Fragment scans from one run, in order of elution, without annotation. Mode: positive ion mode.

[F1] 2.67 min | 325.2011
325.203	100
81.070	98
289.179	98
211.094	97
84.081	82
133.101	75
109.065	70
93.070	69
69.070	69
109.101	68
83.049	67
95.086	66
164.070	66
107.086	64
97.065	63
86.097	61
119.085	58
125.096	57
182.081	57
121.065	57
123.080	57
271.169	55

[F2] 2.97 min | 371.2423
371.242	100
86.096	7
84.081	6
81.070	5
95.085	5
70.065	4
120.081	4
116.071	3
72.081	3
93.070	3
355.081	3
125.097	3
119.086	3
337.071	3
69.070	3
133.101	3
161.096	3
121.101	2
109.101	2
130.087	2
105.070	2
107.049	2

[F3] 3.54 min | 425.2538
425.252	100
335.218	5
81.070	5
95.086	5
93.070	5
107.085	4
293.210	4
275.200	4
121.101	3
109.101	3
353.247	3
125.096	3
145.101	3
165.091	3
99.081	3
84.081	2
193.122	2
147.117	2
159.117	2
133.101	2
67.055	2
119.086	2

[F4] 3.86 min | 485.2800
159.117	100
147.117	89
95.086	80
175.112	80
133.101	75
119.086	72
189.127	72
202.084	69
107.085	67
145.101	64
485.283	64
109.101	61
121.101	60
201.127	59
140.068	59
421.272	54
81.070	54
173.132	53
161.096	50
171.117	48
299.232	47
105.070	47

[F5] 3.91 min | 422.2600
295.227	100
81.070	84
95.086	79
277.216	69
93.070	60
69.070	59
109.101	58
133.101	54
99.081	50
124.039	49
67.054	48
145.101	48
119.086	45
96.044	45
107.085	43
125.936	42
265.192	42
121.101	40
147.117	39
125.096	39
71.086	39
84.081	39

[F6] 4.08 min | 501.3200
95.086	100
107.085	92
121.101	86
159.117	85
81.070	83
133.101	70
145.101	65
173.133	63
147.117	59
187.148	59
161.133	58
126.022	58
119.086	57
135.117	53
175.148	52
105.070	52
109.101	52
185.133	51
93.070	51
464.281	50
171.116	48
163.112	47

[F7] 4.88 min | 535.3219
535.322	100
229.143	19
95.086	18
81.070	17
279.156	17
109.101	17
297.166	16
147.117	16
107.086	15
93.070	11
67.055	11
133.101	11
121.101	11
97.101	11
99.080	10
69.070	10
119.085	10
125.096	10
165.091	9
71.086	9
83.086	9
105.070	9

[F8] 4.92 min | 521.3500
95.086	100
125.096	92
81.070	87
521.343	82
109.101	80
107.086	70
133.101	67
69.070	67
93.070	67
121.101	67
67.055	66
97.101	62
71.086	62
85.028	59
99.081	58
105.070	52
135.117	49
165.091	48
147.117	48
119.085	48
79.054	46
55.055	44

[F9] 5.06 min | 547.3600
547.366	100
81.070	60
95.086	56
109.101	42
107.085	40
121.101	39
67.055	38
93.070	35
133.101	34
125.096	33
69.070	31
97.101	31
293.210	31
147.117	28
99.081	27
71.086	26
151.111	26
173.117	25
97.065	24
135.117	24
123.080	23
119.086	22

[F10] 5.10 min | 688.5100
81.070	100
95.085	85
291.195	81
277.215	80
107.085	60
67.055	59
99.081	58
109.101	58
125.096	58
93.070	55
196.133	55
295.227	52
121.101	50
133.101	49
69.070	48
119.085	44
86.096	43
293.211	43
97.065	43
79.054	42
173.117	41
151.112	38

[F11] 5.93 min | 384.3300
384.329	100
92.053	11
74.042	1
196.134	1

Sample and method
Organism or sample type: Mus musculus
MS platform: Q Exactive
Preparation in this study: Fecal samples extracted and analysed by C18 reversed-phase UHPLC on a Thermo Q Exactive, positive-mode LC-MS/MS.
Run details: medium: regular chow diet; latitude and longitude as deposited: 42.06 N, 87.67 W; strain: C57BL/6N; method: C18 RP UHPLC, Q Exactive, positive mode; treatment: control (no sleep disruption); material: feces; time: before sleep disruption
Title: ONR MouseStudy
